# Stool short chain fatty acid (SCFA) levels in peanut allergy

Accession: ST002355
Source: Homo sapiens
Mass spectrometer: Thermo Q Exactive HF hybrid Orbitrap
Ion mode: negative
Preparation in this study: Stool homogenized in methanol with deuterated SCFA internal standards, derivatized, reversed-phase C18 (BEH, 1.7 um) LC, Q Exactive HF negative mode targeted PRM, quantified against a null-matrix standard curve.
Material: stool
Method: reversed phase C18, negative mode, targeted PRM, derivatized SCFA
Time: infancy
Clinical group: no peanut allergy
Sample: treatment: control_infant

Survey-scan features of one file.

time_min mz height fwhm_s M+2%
5.09 373.9056 4.4e3 1 -
5.09 263.8895 3.9e3 2 -
5.09 230.8999 5.2e3 13 -
5.09 303.9323 4.8e3 9 -
5.09 289.8905 4.8e3 16 -
5.09 316.8875 4.0e3 3 -
5.09 211.9078 3.9e3 5 -
5.09 179.0343 3.7e3 4 -
5.10 200.1288 4.9e3 7 -
5.10 320.8646 4.3e3 4 -
5.10 276.9223 5.1e3 12 -
5.10 154.9457 5.1e3 18 -
5.10 287.9129 4.6e3 4 -
5.10 201.1129 3.8e3 3 -
5.11 196.9465 1.6e4 10 -
5.11 249.9188 4.3e3 5 -
5.11 195.8105 4.0e3 5 -
5.11 385.8681 3.8e3 2 -
5.11 345.9021 5.0e3 3 -
5.11 204.9019 3.9e3 2 -
5.12 157.8715 9.2e3 4 -
5.12 331.1225 5.2e3 2 -
5.12 171.8313 4.7e3 3 -
5.12 200.9402 3.8e3 3 -
5.12 184.0221 4.3e3 5 -
5.12 255.9511 4.3e3 2 -
5.12 170.8702 4.3e3 7 -
5.12 223.9021 8.7e3 15 -
5.12 410.8129 5.5e3 13 -
5.12 173.1177 5.2e3 10 -
5.13 235.9906 1.1e4 2 -
5.13 176.9515 9.0e3 91 -
5.13 180.9297 7.2e3 4 -
5.13 174.9965 6.9e3 3 -
5.13 153.0297 5.5e3 6 -
5.13 184.8952 4.6e3 3 -
5.13 204.9366 6.8e3 7 -
5.13 328.8947 6.5e3 36 -
5.13 218.9701 4.2e3 4 -
5.13 201.0764 4.1e3 3 -
5.13 154.0138 3.7e3 3 -
5.14 207.9186 8.6e3 12 -
5.14 323.1001 1.2e4 3 -
5.14 333.1348 9.2e3 2 -
5.14 245.8529 5.2e3 3 -
5.14 277.9369 4.4e3 2 -
5.15 189.0296 4.5e3 5 -
5.15 249.9421 3.9e3 9 -
5.15 237.8879 3.9e3 3 -
5.16 427.8588 7.8e3 38 -
5.16 175.1161 5.4e3 3 -
5.16 255.9220 5.2e3 36 -
5.16 250.0445 3.9e3 4 -
5.16 240.8708 3.7e3 2 -
5.16 171.0193 6.0e3 6 -
5.16 300.9195 4.7e3 2 -
5.16 311.8522 4.1e3 4 -
5.17 320.8913 4.4e3 3 -
5.17 208.9733 4.2e3 12 -
5.17 330.1351 5.8e3 4 -
5.17 259.9097 4.5e3 2 -
5.17 214.8919 4.3e3 13 -
5.18 180.9230 1.1e4 38 -
5.18 181.9169 5.0e3 3 -
5.18 416.8473 4.5e3 2 -
5.18 316.8876 3.8e3 3 -
5.18 235.9905 1.2e4 4 -
5.18 174.9966 7.0e3 4 -
5.18 184.8952 4.8e3 6 -
5.18 161.0448 4.7e3 20 -
5.18 257.0492 4.6e3 4 -
5.18 204.9020 4.5e3 4 -
5.18 268.8430 4.3e3 2 -
5.18 264.9095 4.2e3 9 -
5.18 405.8768 3.9e3 3 -
5.19 475.9890 1.0e4 4 -
5.19 159.8686 5.4e3 3 -
5.19 249.9188 5.1e3 8 -
5.19 216.9092 4.8e3 4 -
5.19 340.8865 4.7e3 2 -
5.19 181.9313 4.1e3 6 -
5.19 214.0330 3.8e3 3 -
5.19 321.0375 1.4e4 4 -
5.19 361.9675 1.0e4 4 -
5.19 362.9753 8.5e3 4 -
5.19 361.0560 8.4e3 3 -
5.19 227.0384 7.2e3 1 -
5.19 408.0015 2.3e4 4 -
5.19 264.0763 1.6e4 4 -
5.19 360.9780 1.3e4 4 -
5.19 361.0465 1.0e4 3 -
5.19 348.0566 5.2e3 3 -
5.19 381.0148 5.0e3 1 -
5.19 397.9727 4.3e3 2 -
5.20 359.9697 1.5e4 4 -
5.20 301.0526 9.8e3 3 -
5.20 467.0412 7.6e3 4 -
5.20 389.0253 5.4e3 3 -
5.20 393.0372 1.0e4 4 -
5.20 236.7588 8.6e3 7 -
5.20 248.8911 5.9e3 2 -
5.20 155.9306 5.1e3 16 -
5.20 226.9005 5.0e3 5 -
5.20 218.9701 4.6e3 5 -
5.20 296.8905 4.6e3 6 -
5.21 214.8790 1.6e4 63 -
5.21 224.9130 5.3e3 58 -
5.21 256.9208 4.8e3 12 -
5.21 154.9457 4.7e3 27 -
5.21 231.8632 4.6e3 5 -
5.21 176.9224 7.3e3 60 -
5.21 272.0356 5.8e3 7 -
5.21 204.9663 4.9e3 6 -
5.21 204.9366 4.7e3 6 -
5.21 240.8708 4.7e3 2 -
5.21 395.9617 4.3e3 4 -
5.22 166.9260 8.6e3 16 -
5.22 190.9041 6.3e3 41 -
5.22 290.8988 5.7e3 56 -
5.22 194.9882 5.5e3 30 -
5.22 237.9076 4.5e3 14 -
5.22 431.0990 4.4e3 1 -
5.22 160.9147 4.4e3 11 -
5.22 159.9645 5.8e3 32 -
5.22 285.9271 4.6e3 4 -
5.22 393.8499 4.1e3 3 -
5.23 230.8999 4.7e3 10 -
5.23 189.0296 4.2e3 7 -
5.23 489.8715 4.0e3 8 -
5.23 235.9905 1.2e4 5 -
5.23 157.8716 9.3e3 9 -
5.23 227.0384 7.8e3 7 -
5.23 174.9965 7.6e3 5 -
5.23 207.9842 6.0e3 19 -
5.23 201.9057 5.8e3 47 -
5.23 235.9623 5.2e3 2 -
5.23 240.9028 5.1e3 13 -
5.23 254.9058 4.9e3 6 -
5.23 423.1140 4.6e3 2 -
5.23 301.0309 4.1e3 2 -
5.23 248.0402 4.0e3 2 -
5.24 265.0945 7.6e3 4 -
5.24 233.0431 6.2e3 5 -
5.24 174.9154 6.0e3 2 -
5.24 187.9339 5.7e3 25 -
5.24 430.8630 4.5e3 8 -
5.24 309.1208 1.0e4 3 -
5.24 235.8634 9.8e3 3 -
5.24 402.8991 4.9e3 8 -
5.24 255.8612 4.2e3 5 -
5.25 379.0876 5.8e3 3 -
5.25 218.9632 4.6e3 4 -
5.25 464.8790 4.2e3 3 -
5.25 280.1054 4.9e3 3 -
5.25 333.8388 4.5e3 3 -
5.25 416.8472 4.4e3 7 -
5.25 195.9066 4.3e3 6 -
5.25 162.8383 4.1e3 7 -
5.25 273.8275 4.0e3 3 -
5.25 395.9089 3.9e3 2 -
5.26 240.1262 4.8e3 8 -
5.26 160.9820 3.9e3 8 -
5.26 255.9511 3.9e3 11 -
5.26 214.8920 3.8e3 3 -
5.26 231.8537 3.8e3 6 -
5.26 277.0118 3.9e3 2 -
5.27 320.8866 8.8e3 56 -
5.27 348.8594 5.1e3 9 -
5.27 155.0306 4.3e3 4 -
5.27 211.0973 4.1e3 4 -
5.27 345.8645 6.6e3 10 -
5.27 170.8702 4.2e3 4 -
5.27 469.9134 4.1e3 4 -
5.27 323.9095 4.0e3 4 -
5.28 371.1552 4.1e3 2 -
5.28 438.8743 4.1e3 4 -
5.28 171.0193 4.5e3 8 -
5.28 355.8621 4.4e3 3 -
5.29 373.9057 5.4e3 2 -
5.29 164.0458 3.7e3 4 -
5.29 316.8876 5.6e3 7 -
5.29 303.1678 5.1e3 2 -
5.29 213.9184 4.9e3 7 -
5.29 259.9097 4.6e3 7 -
5.29 228.9826 3.8e3 6 -
5.30 436.8776 4.4e3 17 -
5.30 235.9907 1.0e4 2 -
5.30 174.9962 6.8e3 3 -
5.30 298.9401 5.1e3 2 -
5.30 398.8870 4.9e3 11 -
5.30 226.9001 4.6e3 12 -
5.30 365.8895 4.4e3 3 -
5.30 340.8865 4.1e3 3 -
5.30 235.9623 3.9e3 9 -
5.31 285.8532 4.6e3 9 -
5.31 289.8905 4.4e3 6 -
5.31 265.9279 4.4e3 4 -
5.31 274.9605 4.1e3 3 -
5.31 231.8712 4.0e3 2 -
5.31 345.9020 3.8e3 5 -
